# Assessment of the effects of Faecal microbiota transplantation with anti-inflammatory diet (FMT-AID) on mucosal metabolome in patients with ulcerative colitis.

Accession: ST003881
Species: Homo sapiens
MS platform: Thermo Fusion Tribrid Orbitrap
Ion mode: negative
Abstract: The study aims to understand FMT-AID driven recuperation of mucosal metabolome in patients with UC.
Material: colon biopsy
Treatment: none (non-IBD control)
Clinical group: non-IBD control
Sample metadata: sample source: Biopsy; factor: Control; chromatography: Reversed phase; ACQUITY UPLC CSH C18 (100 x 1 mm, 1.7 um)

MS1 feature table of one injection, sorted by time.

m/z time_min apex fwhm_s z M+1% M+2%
384.9356 8.12 2.5e4 133 - - -
407.0071 8.12 2.1e4 73 - - -
392.1830 8.12 1.5e4 14 - - -
468.2464 8.12 1.5e4 9 - - -
237.0770 8.12 1.5e4 14 - - -
306.9192 8.12 1.1e4 135 - - -
275.1502 8.12 7.6e3 9 - - -
104.9288 8.12 7.3e3 12 - - -
296.0324 8.12 6.6e3 9 - - -
180.8996 8.12 5.6e3 20 - - -
310.9311 8.15 1.2e5 170 - - -
343.1400 8.15 5.7e4 11 1 20 -
200.1292 8.15 2.5e4 7 - - -
828.4007 8.15 2.1e4 7 - - -
238.9318 8.15 1.4e4 142 - - -
396.8913 8.15 1.3e4 76 - - -
253.9189 8.15 1.2e4 78 - - -
229.1082 8.15 1.1e4 27 - - -
368.8898 8.15 1.0e4 133 - - -
299.9193 8.15 9.5e3 177 - - -
265.0719 8.15 8.5e3 12 - - -
116.9423 8.15 7.2e3 27 - - -
420.2507 8.15 7.0e3 53 - - -
181.0507 8.15 7.0e3 18 - - -
215.0926 8.15 6.9e3 16 - - -
324.8824 8.15 6.2e3 9 - - -
112.0402 8.15 6.0e3 12 - - -
292.9869 8.15 5.6e3 21 - - -
241.0120 8.15 5.2e3 21 - - -
455.0976 8.15 5.1e3 7 - - -
173.0818 8.18 1.2e5 11 - - -
369.2185 8.18 1.0e5 7 - - -
261.1345 8.18 1.0e5 9 - - -
303.1387 8.18 3.8e4 12 - - -
194.9058 8.18 2.3e4 126 - - -
374.1759 8.18 2.2e4 11 - - -
166.9985 8.18 1.9e4 142 - - -
279.0422 8.18 1.8e4 16 - - -
184.0438 8.18 1.7e4 19 - - -
148.9389 8.18 1.0e4 149 - - -
319.1665 8.18 1.0e4 7 - - -
222.9502 8.18 9.4e3 78 - - -
198.0408 8.18 8.7e3 20 - - -
269.2124 8.18 7.3e3 51 - - -
320.8865 8.18 6.7e3 23 - - -
100.0038 8.18 5.8e3 16 - - -
364.1252 8.21 3.7e4 200 - - -
381.1161 8.21 1.9e4 7 - - -
182.0751 8.21 1.9e4 341 - - -
162.9823 8.21 1.5e4 300 - - -
254.9391 8.21 1.5e4 73 - - -
200.0929 8.21 1.2e4 220 - - -
297.1345 8.21 1.2e4 7 - - -
189.1134 8.21 1.2e4 23 - - -
317.1244 8.21 1.1e4 7 - - -
268.9548 8.21 9.6e3 30 - - -
213.9639 8.21 8.9e3 36 - - -
154.9327 8.21 6.4e3 11 - - -
317.1145 8.24 1.2e4 13 - - -
253.1083 8.24 5.9e3 7 - - -
258.0205 8.27 1.1e4 110 - - -
319.1302 8.27 9.1e3 12 - - -
215.1289 8.27 5.8e3 30 - - -
261.0468 8.30 8.2e4 7 - - -
340.9816 8.30 7.4e4 16 1 15 39
89.0318 8.30 5.9e4 7 - - -
261.0863 8.30 5.4e4 5 - - -
195.0644 8.30 5.4e4 12 - - -
100.9268 8.30 4.3e4 11 - - -
89.0148 8.30 4.3e4 11 - - -
251.0096 8.33 1.1e5 14 1 13 29
321.9789 8.33 5.1e4 16 - - -
625.1313 8.33 5.0e4 7 - - -
539.0490 8.33 4.7e4 9 - - -
379.9845 8.33 4.5e4 11 - - -
369.9995 8.33 4.4e4 12 - - -
338.9812 8.33 4.2e4 14 - - -
383.9789 8.33 4.0e4 11 - - -
147.0087 8.33 3.7e4 11 - - -
77.0394 8.33 3.2e4 11 - - -
332.9688 8.33 3.2e4 12 - - -
333.0459 8.33 3.1e4 14 - - -
353.0093 8.33 3.0e4 9 - - -
545.0660 8.33 3.0e4 14 1 28 -
239.0562 8.33 2.9e4 14 - - -
193.3459 8.33 2.7e4 9 - - -
379.0086 8.33 2.6e4 12 - - -
207.0301 8.33 2.4e4 23 - - -
291.0278 8.33 2.3e4 9 - - -
277.0122 8.33 2.2e4 14 - - -
119.0501 8.33 1.9e4 9 - - -
607.0367 8.33 1.7e4 11 - - -
147.0451 8.33 1.7e4 12 - - -
318.9971 8.33 1.7e4 14 - - -
313.0099 8.33 1.6e4 12 - - -
428.9910 8.33 1.6e4 9 - - -
487.0335 8.33 1.5e4 9 - - -
393.0244 8.33 1.5e4 11 - - -
347.0614 8.33 1.4e4 12 - - -
926.4286 8.33 1.0e4 12 - - -
